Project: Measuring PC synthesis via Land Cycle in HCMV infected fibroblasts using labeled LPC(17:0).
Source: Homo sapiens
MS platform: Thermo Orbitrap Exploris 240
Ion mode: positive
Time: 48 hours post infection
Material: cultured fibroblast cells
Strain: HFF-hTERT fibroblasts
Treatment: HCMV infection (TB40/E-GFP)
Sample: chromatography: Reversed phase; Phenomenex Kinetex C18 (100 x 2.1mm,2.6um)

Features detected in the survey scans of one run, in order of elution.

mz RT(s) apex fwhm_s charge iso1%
490.389 752 6.4e4 12 - -
682.649 753 4.3e5 5 1 54
766.743 753 3.8e5 5 1 48
565.519 753 2.4e5 5 1 55
926.746 753 1.2e5 6 - -
1233.945 753 1.1e5 3 1 52
703.583 753 9.7e4 19 - -
420.319 753 6.0e4 6 - -
915.715 753 5.7e4 3 - -
228.232 753 5.6e4 3 - -
769.673 753 5.3e4 19 - -
1062.941 753 5.1e4 6 - -
940.832 754 5.9e5 10 1 67
945.786 754 1.6e5 7 1 66
509.456 754 8.7e4 43 - -
942.733 754 8.6e4 8 - -
288.922 754 7.5e4 46 - -
949.761 754 6.8e4 13 - -
908.826 754 6.5e4 7 - -
277.180 754 6.4e4 54 - -
551.503 754 6.4e4 4 - -
1012.925 754 5.8e5 15 1 74
1024.925 754 2.9e5 7 1 67
933.787 754 2.6e5 16 1 71
979.850 754 1.3e5 15 - -
969.772 754 1.1e5 16 - -
399.366 754 5.4e4 11 - -
917.835 755 6.1e5 12 1 33
790.742 755 1.5e5 4 1 58
741.594 755 1.5e5 4 - -
762.711 755 1.3e5 5 1 53
443.185 755 5.6e4 15 - -
295.190 755 5.1e4 7 - -
822.790 756 1.8e5 7 - -
896.805 756 1.6e5 6 1 56
1318.119 756 1.1e5 30 - -
980.898 756 9.8e4 5 - -
954.929 756 7.0e4 4 - -
910.821 756 6.6e4 7 - -
607.433 756 6.5e4 13 - -
1003.938 756 6.5e4 14 - -
967.941 757 6.0e5 5 1 65
888.802 757 3.2e5 6 1 54
922.790 757 1.7e5 11 1 45
968.749 757 1.0e5 4 1 47
870.790 757 9.3e4 3 - -
973.724 757 8.5e4 14 - -
786.600 757 6.1e4 11 - -
484.155 757 5.1e4 21 - -
951.758 758 1.7e5 6 1 53
591.534 758 1.5e5 5 - -
827.745 758 8.3e4 7 - -
937.761 758 7.9e4 10 - -
1745.557 758 7.0e4 3 - -
574.316 758 5.7e4 10 - -
1259.962 758 5.1e4 5 - -
906.883 758 1.4e5 7 1 62
823.793 758 9.1e4 7 - -
934.842 758 8.8e4 11 - -
921.787 759 2.8e5 11 - -
966.847 759 1.8e5 11 1 78
1050.941 759 7.9e4 8 1 60
612.592 759 5.5e4 5 - -
959.802 760 1.2e5 11 - -
713.620 760 7.7e4 4 - -
853.724 760 6.5e4 19 - -
1000.925 761 5.6e5 19 - -
954.847 761 4.9e5 11 1 69
993.957 761 1.5e5 7 1 75
922.820 761 1.3e5 6 1 62
918.883 761 7.3e4 7 - -
1038.941 762 2.4e5 11 1 74
1319.128 762 1.1e5 24 - -
943.768 762 9.9e4 3 2 101
818.831 762 9.3e4 3 - -
1869.504 762 9.1e4 3 1 97
853.761 762 8.4e4 6 - -
605.550 762 6.2e4 17 - -
1006.915 762 6.1e4 5 - -
670.649 763 5.6e5 4 1 46
925.761 763 3.9e5 7 1 58
746.680 763 2.3e5 7 1 59
751.635 763 1.1e5 7 1 53
960.806 763 8.4e4 11 - -
700.252 763 6.1e4 11 - -
1328.221 763 2.5e5 4 1 104
691.578 763 1.8e5 4 1 67
740.727 763 1.7e5 4 - -
848.805 763 1.5e5 8 1 78
712.696 763 1.1e5 4 - -
982.914 763 8.8e4 5 - -
447.347 763 5.7e4 26 - -
977.774 763 5.5e4 4 - -
661.492 763 5.1e4 15 - -
887.745 764 5.2e5 5 1 54
871.847 764 4.8e5 5 1 58
955.941 764 3.2e5 4 1 58
810.790 764 1.9e5 5 1 62
894.883 764 1.6e5 6 1 88
898.820 764 1.5e5 4 1 44
830.774 764 1.4e5 7 1 50
1525.392 764 1.2e5 3 - -
932.898 764 1.2e5 7 - -
1320.133 764 9.5e4 16 - -
1004.863 764 6.0e4 11 1 82
428.176 764 5.4e4 35 - -
922.879 765 3.6e5 6 1 68
579.534 765 2.5e5 5 1 39
939.758 765 1.2e5 3 - -
1343.132 765 5.0e4 7 - -
895.756 766 8.0e4 25 - -
467.221 766 7.7e4 82 - -
752.727 766 6.2e4 6 - -
766.743 767 2.3e5 4 1 55
717.594 767 2.2e5 5 - -
738.712 767 1.8e5 3 - -
1381.256 767 1.1e5 3 - -
878.728 767 7.2e4 40 - -
1026.941 767 4.4e5 5 1 76
920.899 767 4.1e5 7 1 79
1001.929 767 3.6e5 6 - -
935.802 767 2.9e5 12 1 81
981.866 767 2.2e5 22 - -
951.777 767 9.3e4 7 - -
451.361 767 8.4e4 14 - -
1065.960 767 8.2e4 13 - -
722.527 767 5.0e4 9 - -
836.805 768 5.0e5 7 1 55
981.957 768 3.0e5 5 1 56
841.761 768 2.3e5 7 1 64
947.803 768 1.7e5 7 1 73
994.915 768 1.3e5 6 1 71
924.836 768 8.7e4 5 - -
907.887 768 6.7e4 12 - -
860.805 768 5.7e4 7 - -
563.540 768 5.5e4 5 - -
897.862 769 4.4e5 5 1 63
913.760 769 3.3e5 5 1 65
910.820 769 2.2e5 6 1 60
734.680 769 1.0e5 3 - -
1064.957 769 6.7e4 9 - -
934.878 770 6.0e5 7 1 75
777.651 770 8.3e4 4 - -
772.696 771 2.2e5 4 1 50
856.789 771 1.4e5 4 1 51
906.883 771 1.2e5 7 - -
965.774 771 7.8e4 3 - -
700.252 772 6.3e4 25 - -
447.156 772 5.9e4 186 - -
862.821 772 2.7e5 7 1 49
867.776 772 1.2e5 7 1 62
1008.976 772 6.0e4 4 - -
529.414 772 5.6e4 50 - -
504.313 772 5.3e4 111 - -
980.277 773 8.1e4 4 2 107
484.275 773 6.0e4 70 - -
635.464 773 5.5e4 23 - -
722.680 774 4.0e5 5 1 54
923.802 774 3.5e5 7 1 72
806.774 774 3.1e5 7 1 69
727.636 774 2.9e5 7 1 63
1345.146 774 1.9e5 23 1 92
968.863 774 1.8e5 15 1 68
946.915 774 1.8e5 7 1 78
939.776 774 7.4e4 6 1 75
792.758 774 5.9e4 5 - -
1007.972 774 5.8e4 4 - -
829.761 776 3.5e5 4 1 51
551.540 776 1.5e5 4 1 48
894.883 776 1.4e5 4 1 61
996.930 776 1.0e5 4 - -
932.898 776 8.4e4 11 1 68
1052.956 776 7.7e4 12 - -
1006.878 776 5.8e4 12 - -
824.806 777 6.2e5 4 1 48
922.878 777 6.0e5 5 1 60
901.761 777 3.4e5 5 1 66
936.895 777 3.2e5 6 - -
912.836 777 2.0e5 5 1 54
961.818 777 1.6e5 8 1 55
969.957 777 1.1e5 3 - -
997.934 777 1.0e5 3 - -
769.762 777 1.0e5 3 - -
221.117 777 1.0e5 107 - -
917.792 777 9.7e4 4 - -
579.534 777 8.6e4 8 - -
1429.240 777 6.8e4 26 - -
1350.102 777 6.0e4 21 1 108
938.901 777 5.7e4 5 - -
971.882 777 5.3e4 4 - -
689.620 777 2.4e5 5 1 54
768.759 777 1.0e5 4 - -
953.774 777 5.9e4 3 - -
1040.957 779 3.0e5 8 1 79
1348.165 779 1.2e5 18 - -
1352.115 779 6.1e4 13 - -
934.915 780 5.6e5 7 1 72
920.899 780 1.5e5 7 - -
425.174 780 1.3e5 67 - -
892.867 780 9.8e4 5 - -
871.751 780 8.4e4 6 - -
577.555 780 7.0e4 7 - -
855.776 781 3.9e5 6 1 52
715.636 781 1.3e5 4 1 56
710.680 781 1.0e5 4 1 52
794.774 781 8.7e4 5 1 58
924.836 781 8.1e4 5 - -
753.651 782 5.1e5 5 1 56
976.926 782 3.8e5 7 1 72
948.894 782 2.7e5 7 1 70
927.776 782 1.5e5 6 1 68
769.625 782 1.1e5 4 1 52
921.902 782 7.8e4 7 - -
995.973 782 6.2e4 5 1 77
299.062 782 5.5e4 148 - -
1347.159 783 1.5e5 16 - -
818.774 783 1.1e5 5 1 63
790.743 783 8.1e4 3 - -
1431.253 783 7.0e4 19 - -
681.483 783 5.3e4 38 - -
1066.973 784 1.0e5 7 1 65
1349.169 784 5.3e4 19 - -
994.878 784 5.1e4 8 1 73
987.834 784 5.0e4 9 - -
1018.786 785 1.4e5 4 2 87
974.910 785 1.3e5 8 - -
881.792 785 7.5e4 7 - -
1019.967 785 6.2e4 5 - -
876.836 786 1.7e5 7 1 58
960.930 786 1.2e5 8 1 95
888.837 786 5.0e4 12 - -
949.818 786 1.2e5 11 1 61
944.863 787 4.2e5 13 1 64
937.818 787 2.6e5 7 1 69
1028.957 787 2.1e5 13 1 87
953.792 787 7.0e4 8 - -
843.776 788 6.3e5 4 1 60
565.555 788 2.5e5 4 1 32
1054.973 788 1.1e5 7 1 82
821.795 788 9.9e4 4 - -
855.740 788 6.0e4 49 - -
899.878 788 5.3e4 3 - -
899.803 789 2.3e5 5 - -
908.899 789 2.1e5 4 1 70
880.868 789 1.3e5 5 1 56
859.750 789 8.4e4 4 - -
915.777 789 7.9e4 4 - -
926.852 789 7.3e4 5 1 58
552.543 789 5.6e4 3 - -
970.879 790 2.3e5 9 1 64
774.712 790 2.2e5 5 1 59
858.805 790 1.8e5 5 1 70
914.852 790 7.8e4 6 1 56
631.482 790 5.4e4 7 - -
779.667 790 1.1e5 7 1 63
782.774 790 9.7e4 4 - -
975.834 790 5.5e4 4 1 88
703.636 791 1.3e5 5 1 59
1374.182 792 1.7e5 18 - -
994.858 792 1.7e5 5 1 77
1092.989 792 5.4e4 6 - -
1008.894 792 5.3e4 10 - -
864.837 793 6.4e5 5 1 53
958.879 793 6.1e5 12 1 71
1004.957 793 5.8e5 6 1 64
948.931 793 5.1e5 7 1 68
1042.973 793 3.0e5 9 1 65
869.792 793 2.9e5 5 1 69
925.818 793 2.1e5 6 1 65
934.915 793 1.4e5 6 1 52
963.834 793 1.3e5 9 1 54
1078.952 793 9.8e4 4 1 78
906.883 793 6.9e4 5 - -
1458.275 793 6.5e4 23 - -
885.766 793 5.4e4 5 - -
1378.133 794 5.8e4 27 - -
729.651 795 6.3e5 5 1 55
724.696 795 5.2e5 5 1 57
808.790 795 5.0e5 5 1 59
369.352 795 5.0e5 6 1 27
1054.796 795 1.1e5 3 2 129
745.625 795 9.7e4 4 - -
794.774 795 8.6e4 3 1 69
766.743 795 7.5e4 4 - -
1373.178 795 2.0e5 18 - -
1376.196 795 1.1e5 16 - -
1459.283 795 6.7e4 20 - -
890.852 796 8.9e4 8 - -
1457.271 796 8.0e4 16 - -
946.879 797 5.0e5 7 1 76
1030.972 797 2.8e5 7 1 73
951.834 797 1.1e5 7 1 70
974.946 797 9.5e4 7 1 58
920.842 797 8.2e4 6 - -
902.852 797 7.5e4 7 1 65
1379.137 797 5.7e4 21 1 79
986.944 797 5.3e4 4 - -
970.857 799 1.1e5 5 1 65
895.808 799 5.7e4 4 1 64
891.854 799 5.5e4 12 - -
921.845 800 5.9e4 5 - -
857.792 800 3.6e5 5 1 62
984.895 800 3.2e5 25 - -
834.805 800 2.5e5 6 1 79
755.667 800 2.3e5 5 1 55
922.915 800 1.3e5 6 1 87
1068.989 800 1.2e5 8 1 63
565.555 800 1.1e5 4 - -
894.883 800 7.9e4 4 1 65
579.571 800 7.0e4 6 - -
982.857 800 5.6e4 3 - -
766.580 800 5.3e4 59 - -
913.818 801 3.5e5 5 1 73
750.712 801 3.2e5 6 1 51
978.941 801 1.7e5 5 1 89
1375.190 801 1.5e5 21 - -
929.792 801 8.5e4 4 1 62
972.894 802 1.9e5 12 - -
950.910 802 1.5e5 7 - -
996.873 802 7.1e4 7 1 79
1377.200 802 6.9e4 17 - -
1056.988 803 9.8e4 7 1 72
934.878 804 5.7e5 8 1 73
973.898 804 1.4e5 11 - -
939.834 804 1.4e5 6 1 75
1091.806 804 1.1e5 4 2 125
1018.973 805 4.1e5 6 1 74
962.946 805 2.0e5 6 1 73
878.852 805 2.0e5 6 1 65
883.807 805 1.2e5 6 1 56
1010.910 805 6.0e4 16 - -
1460.289 805 5.7e4 16 - -
977.929 805 5.1e4 8 - -
822.805 808 8.3e4 4 1 43
743.667 808 8.3e4 5 - -
738.712 808 5.8e4 3 - -
1011.913 808 5.1e4 13 - -
776.727 809 6.1e5 5 1 58
860.821 809 4.6e5 4 1 64
781.682 809 3.9e5 5 1 57
797.656 809 8.9e4 4 - -
846.805 809 8.2e4 4 1 58
370.355 809 5.1e4 8 - -
916.868 809 8.9e4 4 1 67
818.774 809 8.1e4 4 - -
904.867 809 5.8e4 7 1 62
1000.962 809 5.4e4 8 1 68
1044.988 810 3.5e5 7 1 88
965.850 810 1.4e5 6 1 78
1002.941 810 6.4e4 7 - -
1401.209 811 1.5e5 22 - -
1485.302 811 7.2e4 18 - -
999.914 811 6.8e4 7 - -
950.946 812 3.3e5 4 1 56
866.852 812 2.6e5 5 1 71
1071.004 812 1.8e5 9 1 78
1006.973 812 1.7e5 5 1 72
936.930 812 9.7e4 3 - -
991.865 812 7.7e4 9 1 73
998.910 812 6.3e4 11 - -
988.961 812 5.2e4 7 - -
228.232 812 5.1e4 46 - -
922.878 813 2.1e5 6 1 62
871.808 813 1.4e5 5 1 59
762.217 813 5.2e4 27 - -
1128.815 814 8.3e4 4 2 166
972.874 814 6.4e4 7 1 90
1032.988 815 2.6e5 7 1 63
1486.306 815 7.4e4 19 - -
948.894 816 3.2e5 7 1 76
892.868 816 1.2e5 6 - -
976.962 816 1.1e5 7 1 63
953.850 816 8.6e4 6 - -
922.857 818 3.3e5 5 1 62
1006.952 818 1.3e5 5 1 72
897.823 818 5.6e4 5 1 87
731.667 818 8.4e4 4 - -
927.813 818 7.6e4 4 1 68
979.867 818 7.6e4 5 - -
893.871 818 7.3e4 8 - -
974.910 819 3.3e5 7 1 78
1059.004 819 1.9e5 6 1 74
1402.213 819 1.6e5 17 1 83
1487.315 819 5.3e4 16 1 93
1002.978 819 5.1e4 6 - -
822.805 820 2.1e5 5 1 64
779.737 820 6.6e4 4 - -
918.883 820 5.6e4 7 1 62
948.873 821 2.2e5 6 1 82
773.656 821 2.1e5 5 1 55
794.774 821 1.6e5 5 1 66
1032.967 821 1.3e5 5 1 93
953.829 821 7.2e4 5 - -
780.745 821 5.5e4 8 - -
1012.925 823 8.6e4 11 1 58
1000.926 823 7.3e4 8 1 86
681.483 823 5.5e4 24 - -
1166.324 823 1.1e5 4 2 124
880.868 823 1.1e5 5 1 48
936.894 824 2.0e5 7 1 63
